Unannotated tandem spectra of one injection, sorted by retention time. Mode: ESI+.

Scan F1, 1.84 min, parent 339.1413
339.141 999
120.081 121
70.066 90
84.081 70
302.816 56
103.126 50
140.069 50
167.155 49
87.044 49
105.001 47

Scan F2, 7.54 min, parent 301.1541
301.155 999
257.128 107
89.060 98
273.160 80
101.060 58
260.706 56
293.964 56
248.141 55
299.080 51
111.081 49

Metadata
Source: Homo sapiens
MS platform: Q Exactive
Study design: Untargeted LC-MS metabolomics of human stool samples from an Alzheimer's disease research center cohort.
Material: stool
Project: U19 Stanford ADRC Samples
Keywords: metabolomics, stool samples
